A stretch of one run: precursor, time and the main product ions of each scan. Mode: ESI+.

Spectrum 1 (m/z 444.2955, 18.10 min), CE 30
{84.3187, 266}
{88.1121, 1000}
{102.1278, 442}
{114.3431, 256}
{154.3781, 294}
{216.2003, 251}
{300.4137, 266}

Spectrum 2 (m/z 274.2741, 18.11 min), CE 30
{52.7598, 124}
{57.5597, 118}
{68.2496, 129}
{75.9471, 127}
{78.7991, 142}
{127.2932, 164}
{144.6317, 158}
{239.1266, 143}
{274.2731, 1000}

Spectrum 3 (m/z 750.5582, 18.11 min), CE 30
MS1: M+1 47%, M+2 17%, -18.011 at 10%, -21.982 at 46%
{88.1119, 1000}
{113.8719, 26}
{240.2346, 31}
{300.3763, 26}
{448.3493, 73}
{748.0586, 27}
{750.5530, 753}

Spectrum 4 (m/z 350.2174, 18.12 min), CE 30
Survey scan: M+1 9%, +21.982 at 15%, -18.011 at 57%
{51.6331, 795}
{65.0334, 755}
{79.7219, 790}
{82.2379, 781}
{163.2817, 1000}
{308.8143, 875}
{320.1009, 887}

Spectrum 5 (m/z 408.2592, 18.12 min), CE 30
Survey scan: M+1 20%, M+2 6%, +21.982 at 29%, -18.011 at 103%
{57.9596, 812}
{89.0595, 781}
{133.0864, 729}
{159.1730, 728}
{195.1237, 1000}

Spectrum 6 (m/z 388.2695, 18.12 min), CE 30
{51.8665, 116}
{59.0606, 150}
{68.8321, 124}
{88.1119, 1000}
{98.3783, 118}

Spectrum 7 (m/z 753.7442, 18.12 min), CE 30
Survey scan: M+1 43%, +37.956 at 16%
{89.2560, 85}
{92.4926, 76}
{102.1275, 1000}
{122.7350, 80}
{372.2357, 84}

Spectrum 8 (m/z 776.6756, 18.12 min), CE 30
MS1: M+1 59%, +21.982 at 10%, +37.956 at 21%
{88.1118, 1000}
{92.0904, 138}
{184.0737, 375}
{188.1840, 133}
{478.0686, 135}
{612.5265, 140}
{635.5966, 234}

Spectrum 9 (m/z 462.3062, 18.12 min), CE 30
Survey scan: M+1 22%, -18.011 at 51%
{59.0602, 548}
{88.1120, 1000}
{102.1278, 458}
{108.3748, 266}
{125.3430, 235}

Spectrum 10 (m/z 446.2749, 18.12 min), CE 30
{88.1119, 1000}
{102.1275, 190}
{265.2799, 181}
{418.9261, 216}

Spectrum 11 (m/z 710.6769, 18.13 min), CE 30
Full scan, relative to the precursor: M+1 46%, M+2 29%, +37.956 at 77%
{77.8861, 475}
{82.8954, 481}
{88.1119, 1000}
{318.0943, 427}
{586.0336, 505}
{684.7231, 494}

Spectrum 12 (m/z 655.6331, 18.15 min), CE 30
{69.0705, 432}
{251.2568, 700}
{268.2636, 411}
{270.2794, 433}
{592.5984, 1000}
{637.6324, 739}
{652.7438, 445}

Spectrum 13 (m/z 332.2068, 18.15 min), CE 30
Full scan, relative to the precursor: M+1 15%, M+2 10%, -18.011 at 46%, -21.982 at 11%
{80.6294, 440}
{88.1121, 1000}
{106.5336, 490}
{126.4880, 383}
{239.3587, 468}

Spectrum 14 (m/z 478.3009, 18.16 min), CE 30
{59.0603, 38}
{65.3110, 19}
{70.4460, 21}
{75.4356, 18}
{88.1118, 1000}
{89.4127, 22}
{92.7132, 19}
{97.2518, 19}
{148.5596, 19}
{233.1100, 22}

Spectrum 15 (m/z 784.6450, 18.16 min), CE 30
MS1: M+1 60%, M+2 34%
{184.0739, 1000}
{382.6413, 643}
{421.3046, 489}
{463.2279, 451}

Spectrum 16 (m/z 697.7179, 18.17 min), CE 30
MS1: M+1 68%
{82.3580, 28}
{88.1119, 1000}
{188.5000, 28}
{300.1318, 27}
{524.9956, 31}

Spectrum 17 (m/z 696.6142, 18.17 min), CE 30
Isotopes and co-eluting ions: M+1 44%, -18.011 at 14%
{88.1117, 1000}
{140.0341, 186}
{211.0944, 183}

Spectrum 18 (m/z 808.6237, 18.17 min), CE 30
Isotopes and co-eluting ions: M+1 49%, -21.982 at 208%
{184.0735, 867}
{203.0855, 275}
{374.2311, 286}
{437.0075, 278}
{776.5961, 489}
{808.6174, 1000}

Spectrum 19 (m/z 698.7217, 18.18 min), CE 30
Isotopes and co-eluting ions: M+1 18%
{88.1119, 1000}
{89.1152, 153}
{120.0915, 74}
{322.2824, 76}

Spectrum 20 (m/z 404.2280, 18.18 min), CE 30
{52.6327, 182}
{68.5914, 207}
{70.7515, 216}
{88.1119, 1000}
{102.1275, 271}
{147.6396, 198}
{156.7832, 214}
{179.9519, 201}
{194.2540, 243}

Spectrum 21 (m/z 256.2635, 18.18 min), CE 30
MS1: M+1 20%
{61.0904, 197}
{158.0534, 216}
{162.9797, 203}
{256.2627, 1000}

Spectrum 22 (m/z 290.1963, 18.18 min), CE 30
{109.0636, 339}
{169.0862, 1000}
{199.5898, 371}
{268.5469, 306}

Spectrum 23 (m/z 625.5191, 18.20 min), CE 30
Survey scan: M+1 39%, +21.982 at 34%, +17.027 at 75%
{165.1276, 1000}
{211.8340, 262}
{229.1938, 250}
{383.3665, 858}

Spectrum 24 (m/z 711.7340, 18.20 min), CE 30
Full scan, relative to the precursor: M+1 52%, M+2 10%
{88.1123, 213}
{102.1273, 1000}
{103.1306, 99}

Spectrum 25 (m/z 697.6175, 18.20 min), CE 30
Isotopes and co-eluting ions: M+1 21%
{88.1119, 1000}
{111.0438, 68}
{122.4206, 42}
{265.7661, 44}

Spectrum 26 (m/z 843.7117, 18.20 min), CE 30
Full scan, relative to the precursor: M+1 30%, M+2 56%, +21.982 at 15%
{136.8779, 48}
{184.0731, 1000}
{238.2542, 147}
{239.2561, 98}
{250.2526, 729}
{251.2560, 327}
{268.2632, 61}
{269.2682, 43}
{645.6387, 157}
{647.6676, 49}
{663.6531, 63}
{696.5917, 51}

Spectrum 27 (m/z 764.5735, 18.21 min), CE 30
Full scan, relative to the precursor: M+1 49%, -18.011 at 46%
{88.1121, 211}
{94.7203, 39}
{102.1275, 1000}
{113.2589, 40}
{707.2260, 38}

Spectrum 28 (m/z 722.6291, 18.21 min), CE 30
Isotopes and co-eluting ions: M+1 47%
{138.1274, 876}
{287.1187, 1000}
{324.0896, 850}
{416.7526, 887}
{652.1472, 874}

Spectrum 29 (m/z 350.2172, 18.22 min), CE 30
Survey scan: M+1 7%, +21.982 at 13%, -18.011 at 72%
{92.4174, 853}
{170.9267, 1000}
{173.0871, 889}
{312.2331, 897}

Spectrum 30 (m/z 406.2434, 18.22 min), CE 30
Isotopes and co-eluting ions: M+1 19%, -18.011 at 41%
{67.0791, 143}
{88.1120, 1000}
{113.0599, 188}
{233.0077, 177}

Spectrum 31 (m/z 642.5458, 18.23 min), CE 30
{97.1012, 370}
{250.2545, 539}
{308.1063, 371}
{607.5576, 531}
{623.6179, 886}
{624.6243, 1000}

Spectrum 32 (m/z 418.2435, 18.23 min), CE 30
{74.0963, 222}
{74.1079, 177}
{88.1119, 1000}
{102.1276, 369}

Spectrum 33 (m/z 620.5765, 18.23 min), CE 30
{81.0699, 367}
{88.1119, 1000}
{102.1275, 354}
{192.1080, 299}
{250.2518, 503}

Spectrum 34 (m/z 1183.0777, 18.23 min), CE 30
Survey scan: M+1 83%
{692.9072, 844}
{855.8851, 1000}

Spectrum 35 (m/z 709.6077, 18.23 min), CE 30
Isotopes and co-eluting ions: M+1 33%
{88.1119, 1000}
{249.9437, 67}
{496.2725, 70}
{497.6882, 59}
{552.3342, 125}
{608.3936, 161}

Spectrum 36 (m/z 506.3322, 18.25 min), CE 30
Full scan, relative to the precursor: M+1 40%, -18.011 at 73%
{59.0604, 156}
{74.0961, 120}
{78.5764, 99}
{88.1118, 1000}
{128.8202, 102}
{132.3140, 105}
{194.5419, 92}

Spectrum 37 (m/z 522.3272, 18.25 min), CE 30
{59.0602, 383}
{88.1120, 1000}
{185.8367, 305}
{201.1408, 285}

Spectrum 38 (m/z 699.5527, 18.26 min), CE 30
{88.1123, 324}
{207.1925, 188}
{250.2535, 710}
{251.2567, 543}
{586.3008, 181}
{589.6190, 182}
{699.5437, 1000}

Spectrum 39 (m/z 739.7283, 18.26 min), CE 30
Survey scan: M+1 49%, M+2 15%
{88.1120, 1000}
{118.1226, 17}
{250.2535, 14}

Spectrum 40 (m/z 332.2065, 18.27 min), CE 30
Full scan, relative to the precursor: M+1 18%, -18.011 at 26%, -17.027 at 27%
{59.5577, 496}
{88.1119, 1000}
{137.4831, 563}
{141.9156, 475}

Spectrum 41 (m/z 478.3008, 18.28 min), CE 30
{59.0604, 39}
{88.1119, 1000}
{125.1046, 18}
{279.7350, 21}

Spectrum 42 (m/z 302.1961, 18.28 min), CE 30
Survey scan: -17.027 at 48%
{50.3328, 999}
{77.7116, 1000}
{85.1633, 877}
{279.9489, 850}

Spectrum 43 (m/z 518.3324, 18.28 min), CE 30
{63.2060, 381}
{64.4316, 384}
{82.4503, 374}
{88.1120, 1000}
{93.5258, 387}
{102.1274, 570}
{223.5098, 415}
{232.1325, 403}

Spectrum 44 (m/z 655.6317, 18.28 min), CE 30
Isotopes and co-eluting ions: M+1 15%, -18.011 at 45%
{71.0854, 36}
{81.0699, 39}
{95.0856, 70}
{97.1009, 40}
{107.0851, 39}
{109.1007, 49}
{238.2537, 117}
{239.2568, 130}
{240.2591, 77}
{250.2524, 573}
{251.2569, 768}
{252.2610, 297}
{253.2637, 53}
{268.2632, 312}
{269.2661, 271}
{270.2703, 44}
{286.2746, 210}
{287.2771, 184}
{304.2855, 118}
{305.2883, 80}
{368.3868, 63}
{369.3932, 73}
{397.3305, 71}
{607.6151, 55}
{619.6186, 234}
{636.6226, 56}
{637.6321, 1000}
{638.6299, 56}

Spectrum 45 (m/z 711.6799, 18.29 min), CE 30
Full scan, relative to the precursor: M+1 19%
{88.1119, 1000}
{89.1153, 213}
{108.9399, 117}
{250.2537, 729}
{268.2603, 150}
{405.3817, 142}
{616.6058, 297}

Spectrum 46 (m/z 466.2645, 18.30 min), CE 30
{158.1655, 882}
{166.9279, 982}
{201.2480, 843}
{387.1021, 1000}

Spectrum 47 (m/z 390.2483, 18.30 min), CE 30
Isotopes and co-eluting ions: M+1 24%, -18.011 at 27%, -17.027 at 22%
{57.0699, 104}
{71.0855, 110}
{88.1116, 141}
{149.0231, 1000}

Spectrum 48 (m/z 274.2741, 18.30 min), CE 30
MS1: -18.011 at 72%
{76.0599, 91}
{113.0589, 142}
{136.5605, 95}
{175.2558, 102}
{239.3809, 95}
{274.2751, 1000}

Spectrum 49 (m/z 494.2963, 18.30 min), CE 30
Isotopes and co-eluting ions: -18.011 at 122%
{59.0604, 1000}
{88.1120, 916}
{102.1278, 931}
{111.8488, 675}
{276.9451, 522}

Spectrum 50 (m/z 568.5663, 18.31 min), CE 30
{88.1118, 115}
{95.9728, 84}
{151.8832, 85}
{283.2614, 107}
{284.2957, 224}
{311.2930, 215}
{568.5636, 1000}

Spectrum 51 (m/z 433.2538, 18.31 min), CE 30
{57.9331, 314}
{59.0604, 1000}
{65.0182, 287}
{85.0236, 281}
{88.1120, 517}
{96.8963, 315}
{276.9926, 318}

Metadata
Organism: Caenorhabditis elegans
MS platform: Thermo Orbitrap ID-X Tribrid
Time: day 1 adult
Medium: NGM plates with OP50, 51 mM NaCl
Genotype: wild type
Material: whole worms (day 1 adults)
Method: positive mode lipidomics, C18
Sample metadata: sample source: C.Elegans tissue
Dataset: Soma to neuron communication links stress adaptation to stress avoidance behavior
